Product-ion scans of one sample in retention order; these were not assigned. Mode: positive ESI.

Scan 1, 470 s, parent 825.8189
ProductMz | I
--- | ---
825.822 | 9999
782.540 | 7707
782.287 | 5996
822.821 | 5458
822.563 | 5341
782.791 | 4997
811.310 | 4381
822.317 | 4339
782.037 | 3942
811.558 | 3646
783.040 | 3446
808.301 | 2894
823.070 | 2469
808.057 | 2273
783.286 | 2236
822.064 | 2175
811.064 | 2157
811.816 | 2099
796.554 | 2057
786.534 | 1820
807.809 | 1800
807.555 | 1542
808.558 | 1447
823.325 | 1434
797.058 | 1418
787.041 | 1285
812.305 | 1239
812.059 | 1160

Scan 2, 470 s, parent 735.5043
ProductMz | I
--- | ---
735.503 | 9999
724.245 | 2988
723.999 | 1664
268.983 | 1023
254.965 | 989
733.474 | 970
724.496 | 931
519.258 | 829
186.969 | 732
397.246 | 723
409.259 | 718
733.291 | 645
228.965 | 630
732.698 | 606
380.235 | 592
733.698 | 577
438.283 | 548
184.865 | 533
679.461 | 533
396.921 | 504
532.351 | 504
731.777 | 500
435.278 | 466
641.947 | 451
587.550 | 446
496.318 | 436
733.889 | 436
641.436 | 427

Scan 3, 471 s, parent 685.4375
ProductMz | I
--- | ---
685.437 | 9999
519.259 | 310
186.971 | 124
520.265 | 112
647.368 | 100
608.421 | 97
184.865 | 95
104.957 | 92
268.982 | 80

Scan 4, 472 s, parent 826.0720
ProductMz | I
--- | ---
826.071 | 9999
782.290 | 8773
782.786 | 5910
782.540 | 5900
822.568 | 5090
811.562 | 4993
782.041 | 4949
811.312 | 4829
822.315 | 4062
823.064 | 3791
822.817 | 3536
808.055 | 3427
783.042 | 3051
811.812 | 2870
807.807 | 2614
808.314 | 2361
811.062 | 1961
797.049 | 1853
808.560 | 1775
786.540 | 1718
796.800 | 1663
823.560 | 1607
783.289 | 1597
808.806 | 1388
812.065 | 1388
823.342 | 1350
796.561 | 1304
786.035 | 1290

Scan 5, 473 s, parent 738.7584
ProductMz | I
--- | ---
738.759 | 9999
735.253 | 5898
735.505 | 4255
724.247 | 4150
723.993 | 3159
724.497 | 2727
735.755 | 2512
724.749 | 2262
736.009 | 1721
734.999 | 1333
725.000 | 1036
735.706 | 654
735.112 | 645
736.255 | 574
736.504 | 541
186.973 | 490
735.902 | 479
409.260 | 377
723.494 | 361
254.966 | 346
519.261 | 335
554.366 | 335
228.965 | 322
467.301 | 301
699.471 | 262
268.982 | 233
736.096 | 233
709.494 | 215

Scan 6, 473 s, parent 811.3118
ProductMz | I
--- | ---
811.311 | 9999
808.057 | 6147
797.053 | 5987
808.307 | 4920
796.802 | 4858
807.811 | 4731
796.551 | 3914
808.555 | 3906
797.303 | 2898
807.555 | 2422
808.805 | 2172
797.550 | 1467
772.027 | 1218
771.776 | 1140
794.051 | 968
793.542 | 945
809.058 | 918
724.502 | 908
797.805 | 828
793.795 | 810
771.524 | 685
809.327 | 578
724.242 | 572
724.751 | 562
807.734 | 535
738.755 | 518
786.545 | 475
794.291 | 455

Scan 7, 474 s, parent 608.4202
ProductMz | I
--- | ---
608.419 | 9999
186.969 | 840
104.958 | 687
184.864 | 652
228.963 | 379
214.946 | 369
254.966 | 290
209.921 | 237
176.988 | 222
605.422 | 211
166.982 | 199
235.970 | 196
172.955 | 191
268.981 | 178

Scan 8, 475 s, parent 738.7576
ProductMz | I
--- | ---
738.758 | 9999
735.505 | 5981
735.254 | 5082
724.248 | 4462
724.498 | 3774
723.997 | 3549
735.757 | 3156
724.746 | 1867
736.008 | 1420
725.003 | 875
736.266 | 841
735.013 | 707
736.498 | 603
268.980 | 591
735.695 | 579
735.105 | 550
186.971 | 480
467.299 | 460
723.499 | 446
438.283 | 424
736.097 | 366
493.331 | 308
723.084 | 291
723.902 | 267
497.283 | 254
520.258 | 252
723.713 | 240
641.942 | 237

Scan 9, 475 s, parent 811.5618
ProductMz | I
--- | ---
811.562 | 9999
796.800 | 6235
808.304 | 5200
797.052 | 5039
808.056 | 3938
807.805 | 3642
796.554 | 3425
808.555 | 3310
797.302 | 2859
808.808 | 2810
797.548 | 1440
809.055 | 972
797.803 | 900
771.778 | 829
782.293 | 765
772.026 | 742
794.301 | 682
724.249 | 606
793.785 | 583
771.523 | 581
724.492 | 574
809.148 | 544
809.327 | 540
807.562 | 526
749.769 | 459
809.744 | 457
782.793 | 446
793.546 | 441

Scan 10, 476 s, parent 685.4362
ProductMz | I
--- | ---
685.437 | 9999
519.257 | 255
520.261 | 112
186.972 | 92
104.956 | 74
266.875 | 62
268.979 | 60
647.372 | 58
176.039 | 53
184.868 | 50

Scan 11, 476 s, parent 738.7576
ProductMz | I
--- | ---
738.756 | 9999
735.504 | 5634
735.254 | 5117
724.246 | 4401
735.754 | 4160
723.996 | 3156
724.495 | 3095
736.004 | 1752
724.746 | 1710
734.999 | 1412
736.257 | 745
724.999 | 700
736.499 | 467
519.255 | 428
735.697 | 428
723.295 | 410
735.099 | 371
228.965 | 359
496.329 | 356
186.973 | 349
467.302 | 346
735.900 | 341
723.892 | 337
587.551 | 319
736.094 | 312
525.344 | 310
699.478 | 290
723.510 | 290

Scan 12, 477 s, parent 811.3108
ProductMz | I
--- | ---
811.311 | 9999
796.798 | 6190
808.304 | 6131
808.055 | 5643
797.054 | 5254
807.810 | 4924
797.300 | 3876
808.556 | 3420
807.551 | 2209
796.551 | 2081
808.809 | 1946
797.550 | 1603
809.057 | 1006
793.795 | 776
724.243 | 769
771.778 | 697
793.542 | 679
772.025 | 670
794.290 | 601
782.291 | 575
797.802 | 570
771.527 | 526
772.283 | 516
782.796 | 516
794.041 | 489
807.728 | 453
496.323 | 441
809.739 | 419

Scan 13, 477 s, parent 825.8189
ProductMz | I
--- | ---
825.822 | 9999
782.541 | 7603
782.290 | 6046
822.569 | 5278
811.561 | 5191
822.815 | 4906
782.790 | 4815
808.056 | 4396
822.325 | 4349
783.036 | 4110
811.312 | 3979
782.037 | 3738
807.809 | 3647
808.306 | 3459
811.060 | 3003
823.065 | 2699
811.806 | 2532
783.288 | 1983
807.556 | 1968
796.799 | 1914
812.054 | 1856
822.064 | 1629
786.532 | 1541
786.282 | 1477
823.321 | 1467
808.559 | 1448
797.049 | 1428
797.304 | 1413

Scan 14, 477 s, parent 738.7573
ProductMz | I
--- | ---
738.756 | 9999
735.504 | 5610
735.252 | 5195
724.496 | 4397
724.245 | 3896
723.995 | 2624
735.754 | 2300
736.004 | 2220
724.752 | 1750
735.001 | 1474
736.257 | 919
186.972 | 806
724.997 | 746
268.978 | 580
519.257 | 560
735.903 | 507
725.254 | 502
735.107 | 397
254.966 | 387
467.306 | 384
709.731 | 364
723.704 | 352
184.863 | 344
473.971 | 341
228.960 | 337
496.332 | 324
736.095 | 316
641.934 | 314

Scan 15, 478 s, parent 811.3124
ProductMz | I
--- | ---
811.311 | 9999
808.305 | 5673
808.054 | 5571
797.053 | 5551
796.802 | 4592
807.806 | 4152
797.302 | 4018
808.554 | 3381
796.553 | 2824
807.553 | 2673
808.811 | 1716
797.553 | 1626
772.031 | 1082
771.777 | 851
809.061 | 804
724.495 | 758
782.539 | 638
797.797 | 597
724.245 | 565
809.536 | 553
771.528 | 546
808.130 | 536
782.292 | 529
739.008 | 478
723.997 | 453
808.743 | 448
772.283 | 431
793.547 | 397

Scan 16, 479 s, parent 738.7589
ProductMz | I
--- | ---
738.758 | 9999
735.505 | 6606
724.246 | 4814
735.255 | 4267
724.499 | 3388
735.755 | 2932
724.003 | 2341
724.751 | 1770
735.003 | 1627
736.008 | 1439
735.898 | 655
736.253 | 648
268.982 | 568
723.729 | 548
723.488 | 505
519.259 | 496
725.006 | 485
186.970 | 463
736.499 | 445
735.095 | 434
725.253 | 411
736.099 | 389
409.257 | 384
254.966 | 380
467.309 | 360
723.290 | 360
709.480 | 349
496.327 | 346

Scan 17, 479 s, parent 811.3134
ProductMz | I
--- | ---
811.307 | 9999
808.057 | 6533
796.800 | 5937
797.051 | 5834
808.308 | 5790
807.808 | 5346
797.303 | 4458
808.806 | 3088
808.558 | 2876
796.554 | 2418
807.557 | 1737
797.551 | 1680
771.775 | 1305
797.806 | 1240
809.308 | 1190
809.056 | 963
771.531 | 918
793.794 | 839
772.034 | 761
724.245 | 564
724.492 | 564
782.286 | 559
809.145 | 542
772.279 | 514
809.756 | 504
809.544 | 499
764.524 | 444
800.338 | 442

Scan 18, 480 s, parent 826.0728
ProductMz | I
--- | ---
826.075 | 9999
782.286 | 6733
782.538 | 5639
782.788 | 4211
783.040 | 4135
811.304 | 4096
811.561 | 3918
822.813 | 3484
822.569 | 3225
807.810 | 2798
822.312 | 2673
782.044 | 2578
811.058 | 2524
808.306 | 2474
808.058 | 2136
823.064 | 2018
811.814 | 1844
783.292 | 1826
786.539 | 1484
808.553 | 1398
786.291 | 1322
807.552 | 1283
796.550 | 1268
808.810 | 1257
812.063 | 1178
796.802 | 1117
822.066 | 1117
786.789 | 980

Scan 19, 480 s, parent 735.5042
ProductMz | I
--- | ---
735.508 | 9999
724.246 | 2988
723.999 | 2668
724.498 | 1718
186.972 | 1662
268.982 | 1569
467.306 | 1256
731.993 | 1093
724.750 | 1081
583.890 | 1056
733.483 | 1043
525.342 | 1031
380.233 | 1025
723.296 | 925
104.956 | 862
699.472 | 825
725.001 | 813
409.757 | 800
493.669 | 750
435.283 | 731
723.744 | 712
467.804 | 693
416.266 | 687
554.359 | 675
90.938 | 656
409.260 | 650
392.242 | 638
733.901 | 638

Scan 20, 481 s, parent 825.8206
ProductMz | I
--- | ---
825.822 | 9999
782.539 | 6285
782.291 | 6166
822.568 | 5197
782.789 | 5113
811.563 | 4588
823.064 | 4358
783.042 | 4204
822.316 | 3898
811.312 | 3846
782.039 | 3235
808.060 | 3229
807.811 | 3099
811.058 | 2967
822.815 | 2948
783.287 | 2408
808.313 | 2328
823.318 | 2160
822.060 | 1934
807.552 | 1930
812.061 | 1703
808.553 | 1636
811.811 | 1598
786.535 | 1309
797.047 | 1087
823.809 | 1053
724.495 | 927
796.798 | 885

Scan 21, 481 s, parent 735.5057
ProductMz | I
--- | ---
735.503 | 9999
723.991 | 4331
724.250 | 2949
268.981 | 1412
699.482 | 1243
723.287 | 1243
104.955 | 1080
724.497 | 1080
724.749 | 1074
186.971 | 975
732.478 | 928
733.279 | 922
733.105 | 864
454.953 | 846
732.292 | 829
371.226 | 806
733.698 | 806
733.509 | 799
416.267 | 735
641.422 | 706
519.262 | 701
732.000 | 701
670.453 | 654
733.876 | 648
64.933 | 625
254.967 | 619
228.963 | 595
554.872 | 566

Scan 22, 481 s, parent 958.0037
ProductMz | I
--- | ---
958.000 | 9999
438.281 | 691
797.057 | 681
912.883 | 681
254.964 | 575
913.623 | 555
583.394 | 525
467.308 | 520
583.893 | 504
699.985 | 504
938.656 | 494
438.778 | 484
104.957 | 479
796.549 | 469
228.964 | 444
836.586 | 429
670.966 | 404
913.373 | 394
825.562 | 378
898.628 | 378
268.980 | 358
848.332 | 353
912.636 | 348
938.329 | 343
825.824 | 338
919.615 | 338

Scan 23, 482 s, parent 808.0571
ProductMz | I
--- | ---
808.057 | 9999
796.799 | 2925
797.300 | 2871
797.053 | 2418
796.546 | 2385
804.802 | 2267
805.051 | 2196
724.236 | 1872
805.300 | 1867
739.003 | 1846
804.540 | 1667
772.027 | 1603
793.796 | 1451
771.528 | 1279
723.996 | 1214
724.503 | 1187
525.347 | 1155
738.759 | 1139
787.046 | 1122
786.286 | 1101
792.511 | 1047
512.669 | 1031
724.743 | 1014
738.503 | 982
438.285 | 976
771.779 | 961
794.530 | 950
805.544 | 944

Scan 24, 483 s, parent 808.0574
ProductMz | I
--- | ---
808.060 | 9999
796.802 | 4226
796.550 | 3140
797.047 | 2828
797.304 | 1963
804.796 | 1884
724.497 | 1672
786.286 | 1661
771.518 | 1508
724.241 | 1488
804.554 | 1479
771.780 | 1221
738.513 | 1197
786.541 | 1053
786.790 | 1023
805.049 | 1013
792.935 | 994
793.537 | 989
805.551 | 984
761.020 | 979
750.011 | 969
764.270 | 945
764.521 | 850
760.764 | 846
793.153 | 796
805.299 | 771
104.957 | 766
793.779 | 766

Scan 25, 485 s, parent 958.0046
ProductMz | I
--- | ---
958.004 | 9999
467.305 | 817
496.320 | 650
913.382 | 555
913.142 | 551
899.119 | 547
228.963 | 540
938.316 | 502
938.655 | 467
795.545 | 441
913.870 | 430
938.979 | 430
612.917 | 414
914.148 | 411
914.368 | 399
268.983 | 395
898.889 | 395
728.493 | 373
612.415 | 357
295.137 | 354
912.892 | 346
438.281 | 342
782.294 | 342
796.807 | 342
254.963 | 338
380.243 | 338
670.958 | 334
939.315 | 327

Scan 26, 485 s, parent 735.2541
ProductMz | I
--- | ---
735.256 | 9999
724.244 | 2337
723.997 | 2303
228.963 | 1312
415.928 | 1278
268.980 | 1271
493.324 | 1203
186.969 | 1162
612.419 | 1073
496.334 | 1018
104.957 | 1005
409.259 | 951
583.390 | 943
438.784 | 882
720.886 | 841
733.485 | 841
641.931 | 807
454.964 | 738
438.285 | 725
525.850 | 725
587.540 | 725
525.347 | 711
474.322 | 690
641.428 | 690
670.473 | 677
679.465 | 677
733.277 | 656
724.502 | 643

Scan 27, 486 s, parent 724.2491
ProductMz | I
--- | ---
685.438 | 9999
724.248 | 9042
686.442 | 3720
687.447 | 767
709.990 | 267
709.742 | 223
186.970 | 215

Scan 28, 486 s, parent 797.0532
ProductMz | I
--- | ---
797.054 | 9999
782.542 | 1608
782.289 | 1447
782.788 | 1271
782.044 | 1250
794.044 | 1002
794.570 | 932
793.792 | 916
793.545 | 817
794.300 | 696
738.758 | 610
783.045 | 415
739.008 | 378
750.014 | 364
753.266 | 355
793.352 | 323
761.028 | 304
795.539 | 299
735.257 | 293
783.299 | 279
793.297 | 279
532.356 | 270
641.430 | 267
473.972 | 264
775.286 | 259
749.770 | 257
753.021 | 254
268.981 | 251

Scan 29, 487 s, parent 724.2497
ProductMz | I
--- | ---
685.438 | 9999
724.248 | 6948
686.443 | 3828
687.444 | 790
709.736 | 224
438.284 | 203

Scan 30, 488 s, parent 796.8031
ProductMz | I
--- | ---
796.802 | 9999
782.545 | 1174
793.795 | 958
782.292 | 835
794.046 | 835
793.542 | 669
782.791 | 668
794.296 | 643
782.045 | 641
794.582 | 622
793.151 | 377
783.045 | 352
738.760 | 348
738.508 | 283
739.009 | 279
760.768 | 276
761.022 | 274
438.284 | 249
753.271 | 249
793.347 | 249
496.325 | 246
473.978 | 243
641.435 | 242
750.265 | 242
554.376 | 235
781.738 | 208
699.483 | 202
793.294 | 198

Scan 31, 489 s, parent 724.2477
ProductMz | I
--- | ---
685.437 | 9999
724.247 | 8134
686.440 | 4023
687.444 | 838

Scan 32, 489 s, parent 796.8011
ProductMz | I
--- | ---
796.802 | 9999
793.794 | 1440
782.538 | 1027
794.574 | 1020
793.544 | 844
782.293 | 824
782.794 | 750
794.047 | 618
783.043 | 535
794.291 | 493
782.038 | 419
739.011 | 383
525.348 | 350
793.146 | 346
749.765 | 341
738.755 | 338
738.511 | 286
724.233 | 251
493.327 | 246
753.265 | 240
753.520 | 231
750.022 | 229
793.345 | 224
724.505 | 223
728.496 | 221
753.007 | 218
739.501 | 212
435.281 | 206

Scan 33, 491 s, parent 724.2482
ProductMz | I
--- | ---
685.438 | 9999
724.248 | 5981
686.441 | 3691
687.447 | 747

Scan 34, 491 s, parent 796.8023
ProductMz | I
--- | ---
796.801 | 9999
782.540 | 1362
794.045 | 790
793.788 | 676
793.540 | 664
782.291 | 613
794.565 | 545
782.789 | 527
782.036 | 510
794.298 | 439
783.039 | 358
738.761 | 346
739.007 | 344
738.497 | 319
793.144 | 271
724.251 | 260
724.496 | 254
749.763 | 247
793.343 | 245
612.410 | 239
415.932 | 235
783.288 | 230
467.307 | 208
735.508 | 204
525.347 | 189
753.267 | 184
793.293 | 183
554.367 | 180

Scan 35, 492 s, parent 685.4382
ProductMz | I
--- | ---
685.438 | 9999

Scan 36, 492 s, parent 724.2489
ProductMz | I
--- | ---
685.438 | 9999
686.442 | 3859
724.247 | 2229
687.446 | 793

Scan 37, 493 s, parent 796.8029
ProductMz | I
--- | ---
796.801 | 9999
782.289 | 1048
782.542 | 861
793.542 | 842
793.789 | 770
782.790 | 757
794.045 | 725
794.298 | 681
782.043 | 597
783.040 | 490
724.250 | 442
793.150 | 331
750.019 | 323
749.763 | 318
794.572 | 315
738.766 | 308
739.007 | 280
496.328 | 259
753.520 | 257
723.996 | 246
583.395 | 235
793.344 | 232
761.268 | 224
525.850 | 223
699.980 | 217
532.016 | 211
738.508 | 206
735.761 | 196

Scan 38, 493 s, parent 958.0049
ProductMz | I
--- | ---
958.003 | 9999
913.140 | 793
612.418 | 751
938.321 | 708
254.967 | 570
913.900 | 570
295.136 | 471
438.787 | 452
845.086 | 447
811.309 | 428
670.962 | 418
723.993 | 418
554.367 | 409
554.863 | 404
583.398 | 404
855.861 | 390
729.511 | 385
795.537 | 375
926.356 | 366
612.914 | 361
808.059 | 361
244.145 | 356
811.812 | 347
935.382 | 347
641.929 | 342
914.130 | 342
898.625 | 328
796.822 | 323

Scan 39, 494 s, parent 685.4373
ProductMz | I
--- | ---
685.437 | 9999

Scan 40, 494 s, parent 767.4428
ProductMz | I
--- | ---
685.436 | 9999
686.441 | 5141
687.445 | 1260
102.091 | 1003
724.248 | 908
724.495 | 719
723.995 | 499
724.744 | 410
725.001 | 287
764.274 | 202

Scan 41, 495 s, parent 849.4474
ProductMz | I
--- | ---
685.436 | 9999
686.440 | 4499
687.446 | 1064
811.559 | 782
811.314 | 579
808.059 | 478
825.828 | 465
186.972 | 453
104.957 | 427
796.556 | 384
808.309 | 380
826.075 | 377
811.059 | 369
811.814 | 349
688.443 | 314
807.800 | 296
797.053 | 273
826.327 | 258
808.551 | 256
826.568 | 249
847.827 | 246
807.560 | 231
833.320 | 225
796.805 | 217
831.069 | 216
830.311 | 207

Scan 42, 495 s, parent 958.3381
ProductMz | I
--- | ---
958.335 | 9999
913.890 | 731
796.805 | 676
912.644 | 637
685.448 | 615
913.394 | 586
912.883 | 564
526.350 | 539
914.381 | 521
641.936 | 496
808.568 | 475
898.877 | 436
938.311 | 436
438.275 | 428
612.909 | 423
497.330 | 415
467.800 | 398
856.093 | 398
699.463 | 393
844.580 | 393
642.441 | 385
641.430 | 363
836.581 | 355
797.037 | 342
400.251 | 325
525.352 | 325
612.413 | 321
913.634 | 321

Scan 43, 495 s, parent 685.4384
ProductMz | I
--- | ---
685.438 | 9999

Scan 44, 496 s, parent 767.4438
ProductMz | I
--- | ---
685.438 | 9999
686.441 | 5444
687.443 | 1317
102.091 | 828
724.244 | 533
724.496 | 524
723.995 | 313
688.455 | 274
703.452 | 245
724.751 | 243
764.522 | 235

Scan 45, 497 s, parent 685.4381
ProductMz | I
--- | ---
685.437 | 9999

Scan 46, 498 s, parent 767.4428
ProductMz | I
--- | ---
685.438 | 9999
686.441 | 5156
687.444 | 1246
102.092 | 804
724.249 | 626
724.500 | 454
723.994 | 369
724.749 | 328

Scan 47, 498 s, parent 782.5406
ProductMz | I
--- | ---
782.541 | 9999
738.759 | 2580
739.003 | 2198
738.507 | 1865
116.109 | 1198
739.266 | 1182
724.747 | 1163
724.499 | 959
760.775 | 852
764.521 | 852
739.511 | 742
724.000 | 666
724.241 | 651
761.271 | 626
764.271 | 582
554.372 | 484
735.256 | 484
513.002 | 472
415.930 | 462
570.709 | 453
735.500 | 443
779.020 | 440
753.509 | 437
473.974 | 434
551.338 | 428
724.995 | 424
761.024 | 418
122.063 | 415

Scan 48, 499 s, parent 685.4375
ProductMz | I
--- | ---
685.437 | 9999

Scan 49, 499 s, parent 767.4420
ProductMz | I
--- | ---
685.437 | 9999
686.441 | 5248
687.445 | 1152
102.091 | 824
724.494 | 393
724.249 | 360
724.747 | 298
723.995 | 217
688.449 | 212

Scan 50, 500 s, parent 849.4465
ProductMz | I
--- | ---
685.438 | 9999
686.439 | 4277
687.445 | 1176
104.957 | 443
825.824 | 401
811.309 | 384
811.563 | 370
186.970 | 314
811.817 | 261
808.056 | 215
808.307 | 210
811.055 | 208
807.549 | 204

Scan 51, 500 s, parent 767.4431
ProductMz | I
--- | ---
685.438 | 9999
686.442 | 4863
687.444 | 1142
102.092 | 579
724.249 | 250
724.495 | 243

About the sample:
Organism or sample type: Paenibacillus
Mass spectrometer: impact HD
Sample: treatment: coffee extract; medium: Nutrient Broth; time: 96 h; material: bacterial culture extract
Project: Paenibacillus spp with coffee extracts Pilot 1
